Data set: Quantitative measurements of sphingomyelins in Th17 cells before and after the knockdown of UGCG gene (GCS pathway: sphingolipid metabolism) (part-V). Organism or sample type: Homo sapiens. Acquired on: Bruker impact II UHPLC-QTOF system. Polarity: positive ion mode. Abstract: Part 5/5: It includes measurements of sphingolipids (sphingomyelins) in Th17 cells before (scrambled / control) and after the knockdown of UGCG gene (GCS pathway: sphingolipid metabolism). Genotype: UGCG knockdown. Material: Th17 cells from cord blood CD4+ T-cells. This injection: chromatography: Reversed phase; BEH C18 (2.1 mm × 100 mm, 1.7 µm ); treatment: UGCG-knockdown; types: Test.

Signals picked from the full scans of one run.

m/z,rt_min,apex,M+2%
468.051,3.17,2.0e3,-
541.409,3.17,1.0e3,-
858.572,3.17,1.0e3,-
487.206,3.17,9.7e2,-
355.067,3.17,9.4e2,-
568.400,3.17,9.1e2,-
424.151,3.18,3.0e3,51
421.338,3.18,1.7e3,-
298.253,3.18,1.6e3,-
475.294,3.18,1.2e3,-
524.374,3.18,1.1e3,-
364.338,3.18,1.0e3,-
364.194,3.18,9.3e2,-
488.322,3.18,8.9e2,-
489.317,3.18,7.6e2,-
359.158,3.19,5.8e3,10
406.241,3.19,5.6e3,-
424.251,3.19,5.1e3,16
343.185,3.19,4.2e3,-
462.206,3.19,3.2e3,19
408.332,3.19,2.1e3,-
366.240,3.19,1.6e3,-
408.365,3.19,1.2e3,-
326.247,3.19,1.1e3,-
531.232,3.19,1.0e3,-
480.347,3.19,9.6e2,-
814.547,3.19,9.2e2,-
451.359,3.19,8.3e2,-
400.162,3.19,8.1e2,-
446.233,3.20,4.1e3,19
540.443,3.20,3.6e3,-
584.469,3.20,2.6e3,-
382.213,3.20,2.1e3,-
628.495,3.20,1.6e3,-
344.258,3.20,1.5e3,-
465.156,3.20,1.4e3,57
770.519,3.20,1.2e3,-
250.083,3.20,1.1e3,-
379.235,3.20,1.1e3,-
672.520,3.20,9.8e2,-
547.207,3.20,9.1e2,-
534.292,3.21,3.1e3,-
518.317,3.21,2.7e3,-
452.390,3.21,2.5e3,-
392.288,3.21,1.4e3,-
242.245,3.21,1.1e3,-
429.315,3.21,1.1e3,-
726.494,3.21,1.1e3,-
376.315,3.21,8.8e2,-
391.338,3.21,8.0e2,-
716.545,3.21,8.0e2,-
362.209,3.21,7.8e2,-
473.341,3.21,7.6e2,-
407.333,3.22,4.2e3,-
665.496,3.22,1.6e3,-
325.231,3.22,9.8e2,-
411.169,3.22,8.2e2,-
311.161,3.22,3.7e3,-
542.256,3.22,1.1e3,-
628.459,3.22,1.1e3,-
638.399,3.22,9.1e2,-
428.370,3.23,2.6e3,-
533.167,3.23,2.1e3,74
563.185,3.23,1.7e3,25
426.366,3.23,1.1e3,-
412.339,3.23,8.1e2,-
774.552,3.23,7.6e2,-
429.257,3.24,1.6e3,-
682.469,3.24,1.3e3,-
463.325,3.24,1.2e3,-
638.438,3.24,9.2e2,-
383.216,3.25,2.1e3,-
652.412,3.25,1.9e3,-
286.307,3.25,1.6e3,-
341.263,3.25,1.3e3,-
374.299,3.25,1.3e3,-
357.237,3.25,9.6e2,-
385.289,3.25,9.6e2,-
464.354,3.25,9.5e2,-
354.240,3.25,7.7e2,-
367.242,3.25,7.6e2,-
390.273,3.26,2.2e3,-
352.318,3.26,2.0e3,-
560.307,3.26,8.4e2,-
823.167,3.26,7.8e2,-
336.307,3.27,5.2e3,-
608.387,3.27,3.0e3,-
391.280,3.27,1.2e3,-
730.526,3.27,1.2e3,-
686.500,3.27,1.1e3,-
429.373,3.27,7.7e2,-
695.017,3.27,1.1e3,-
341.205,3.27,9.5e2,-
426.276,3.27,8.0e2,-
575.066,3.28,2.7e3,71
292.282,3.28,1.3e3,-
594.416,3.28,9.1e2,-
253.211,3.28,9.0e2,-
297.237,3.29,5.5e3,-
313.211,3.29,2.4e3,-
